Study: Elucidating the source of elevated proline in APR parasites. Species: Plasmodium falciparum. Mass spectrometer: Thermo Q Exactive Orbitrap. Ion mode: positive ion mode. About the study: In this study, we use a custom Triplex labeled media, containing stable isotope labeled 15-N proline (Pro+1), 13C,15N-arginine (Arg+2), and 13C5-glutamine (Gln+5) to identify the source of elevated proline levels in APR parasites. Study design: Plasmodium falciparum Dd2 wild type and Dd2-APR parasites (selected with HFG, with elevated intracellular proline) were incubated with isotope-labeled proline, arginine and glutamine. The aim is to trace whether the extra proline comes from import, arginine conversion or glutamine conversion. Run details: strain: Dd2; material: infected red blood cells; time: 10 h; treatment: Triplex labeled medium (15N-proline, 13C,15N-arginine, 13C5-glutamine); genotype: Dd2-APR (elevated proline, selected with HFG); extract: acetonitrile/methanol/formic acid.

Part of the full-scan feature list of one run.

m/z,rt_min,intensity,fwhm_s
354.595,7.99,1.3e5,6
105.085,8.00,4.1e5,2
385.176,8.00,3.2e5,3
253.080,8.00,1.7e5,4
84.044,8.00,3.4e5,6
153.091,8.00,1.2e5,4
101.071,8.00,2.7e5,6
214.172,8.01,1.3e5,5
134.063,8.01,5.6e5,5
151.090,8.01,4.2e5,3
176.094,8.01,1.9e5,3
231.117,8.01,1.1e5,7
212.031,8.02,1.9e5,5
137.071,8.02,1.7e5,5
205.119,8.02,3.7e5,7
191.041,8.02,3.6e5,4
151.048,8.02,2.2e5,5
156.065,8.03,7.3e5,5
316.016,8.03,3.0e5,5
267.095,8.03,2.9e5,3
316.151,8.03,2.8e5,4
435.976,8.03,1.5e5,5
355.166,8.03,1.5e5,4
116.084,8.03,1.4e5,1
157.049,8.03,5.6e5,5
185.033,8.03,3.2e5,6
116.066,8.04,2.1e5,3
116.083,8.04,1.4e5,1
119.074,8.04,4.6e5,1
116.057,8.04,2.3e5,2
116.066,8.04,1.7e5,2
77.038,8.04,3.1e5,2
151.097,8.04,1.3e5,21
76.076,8.05,2.2e5,12
115.465,8.05,1.3e5,5
160.108,8.05,1.1e5,4
118.037,8.06,1.5e5,3
116.680,8.06,1.3e5,3
118.086,8.06,1.5e5,7
100.050,8.06,1.4e5,5
118.105,8.07,1.5e5,3
158.922,8.07,1.2e5,16
119.075,8.07,7.1e5,4
118.104,8.07,1.9e5,3
71.062,8.08,7.0e5,4
160.035,8.08,6.0e5,3
161.032,8.08,1.2e5,3
622.784,8.08,1.1e5,11
192.123,8.08,3.2e5,4
404.849,8.08,1.3e5,14
382.866,8.08,5.1e5,16
77.038,8.09,3.2e5,2
180.904,8.09,3.1e5,21
278.881,8.09,2.0e5,16
244.897,8.09,1.3e5,14
249.174,8.09,1.2e5,9
118.073,8.09,5.0e5,2
125.090,8.09,4.4e5,12
214.172,8.09,1.3e5,8
398.841,8.10,1.9e5,15
386.133,8.10,1.3e5,4
214.009,8.10,1.3e5,3
77.038,8.11,3.3e5,6
248.164,8.12,3.2e5,9
254.125,8.12,2.7e5,4
100.066,8.12,1.2e5,7
249.108,8.12,1.7e5,4
186.113,8.13,5.8e5,6
206.140,8.13,2.7e5,11
223.111,8.13,1.9e5,4
425.207,8.15,1.9e5,3
502.825,8.15,1.7e5,15
124.938,8.16,1.3e5,17
70.065,8.16,3.6e5,5
148.097,8.16,1.3e5,8
116.073,8.16,2.0e5,3
354.097,8.16,1.4e5,4
209.090,8.17,2.3e5,3
284.889,8.18,2.9e5,14
104.625,8.20,2.9e5,1
268.052,8.21,1.4e5,3
274.086,8.21,1.2e5,3
103.593,8.21,3.5e5,3
104.625,8.21,3.4e5,1
103.594,8.22,2.9e5,5
214.079,8.22,1.1e5,8
142.004,8.23,1.3e5,166
214.172,8.23,1.4e5,9
214.055,8.24,1.2e5,8
101.079,8.24,7.6e5,5
306.130,8.25,2.6e5,7
214.125,8.25,1.2e5,5
141.984,8.25,5.5e5,6
100.065,8.26,1.4e5,8
132.037,8.26,3.8e5,2
104.120,8.26,1.5e5,2
132.059,8.27,1.9e5,1
100.087,8.27,1.2e5,2
101.079,8.27,6.5e5,1
255.220,8.28,1.2e5,3
214.101,8.28,1.1e5,7
170.033,8.28,6.1e5,6
132.817,8.28,1.8e5,1
263.147,8.29,3.7e5,3
100.049,8.29,1.4e5,2
90.977,8.29,1.2e5,29
152.022,8.29,1.2e5,6
116.071,8.29,7.1e5,4
186.981,8.29,6.8e5,20
98.961,8.29,1.1e5,19
133.074,8.29,6.8e5,5
236.957,8.29,2.9e5,20
131.342,8.29,1.9e5,3
132.818,8.29,1.6e5,4
176.041,8.29,1.4e5,4
302.135,8.29,1.3e5,4
104.096,8.29,1.3e5,4
125.972,8.30,1.9e5,17
114.066,8.30,3.5e5,5
131.344,8.30,1.7e5,5
145.955,8.31,2.2e5,20
318.166,8.31,1.6e5,4
185.989,8.31,1.1e5,17
111.020,8.32,2.6e5,13
142.991,8.32,2.3e5,18
343.198,8.33,3.1e5,4
214.007,8.33,1.4e5,15
141.984,8.33,6.7e5,4
118.968,8.33,1.2e5,18
214.122,8.33,1.2e5,1
143.959,8.33,5.3e5,15
161.970,8.33,3.9e5,21
238.953,8.33,1.2e5,17
140.996,8.34,6.0e5,18
132.094,8.34,1.9e5,1
159.077,8.34,1.2e5,4
213.941,8.34,1.1e5,20
116.972,8.34,2.1e5,21
163.965,8.35,1.7e5,18
118.071,8.35,1.3e5,8
141.984,8.36,5.6e5,5
132.102,8.36,2.0e5,11
160.097,8.37,4.9e5,4
163.123,8.37,1.4e5,5
198.258,8.38,1.1e5,12
142.948,8.39,7.5e5,5
191.067,8.39,2.4e5,5
74.096,8.39,2.3e5,235
100.065,8.40,1.2e5,1
100.087,8.41,1.2e5,7
214.101,8.42,1.2e5,7
141.984,8.44,5.5e5,1
143.959,8.46,3.9e5,7
277.083,8.47,3.3e5,5
173.092,8.47,1.6e5,3
266.173,8.49,1.2e5,11
330.170,8.50,4.5e5,5
125.986,8.51,4.6e5,29
441.143,8.53,1.1e5,10
143.997,8.54,1.8e5,18
146.030,8.54,1.5e5,1
100.086,8.54,1.1e5,5
440.140,8.56,6.5e5,12
172.133,8.56,3.0e5,5
100.079,8.56,1.2e5,7
214.100,8.57,1.2e5,6
130.017,8.58,5.5e5,2
176.128,8.58,3.8e5,4
181.989,8.58,1.4e5,19
82.014,8.59,2.4e5,6
221.018,8.59,1.3e5,7
123.041,8.59,8.0e5,5
82.537,8.59,5.8e5,5
141.051,8.59,3.6e5,5
95.044,8.59,1.6e5,5
223.989,8.59,1.5e5,5
242.000,8.60,6.4e5,4
265.016,8.60,6.0e5,4
192.062,8.60,3.8e5,5
316.988,8.60,1.2e5,5
73.532,8.60,1.2e5,5
146.030,8.60,5.7e5,6
111.010,8.60,3.5e5,5
291.977,8.60,2.2e5,5
129.066,8.60,2.1e5,4
268.961,8.60,1.7e5,5
100.024,8.60,1.5e5,6
91.542,8.60,1.3e5,4
129.020,8.61,6.0e5,6
203.007,8.61,5.8e5,7
179.991,8.61,2.8e5,7
94.547,8.61,1.2e5,3
124.041,8.61,1.2e5,5
125.038,8.62,1.2e5,6
94.546,8.62,1.4e5,3
153.039,8.62,1.4e5,5
123.092,8.63,4.5e5,5
145.050,8.63,2.3e5,4
530.283,8.64,2.9e5,7
85.028,8.64,1.7e5,3
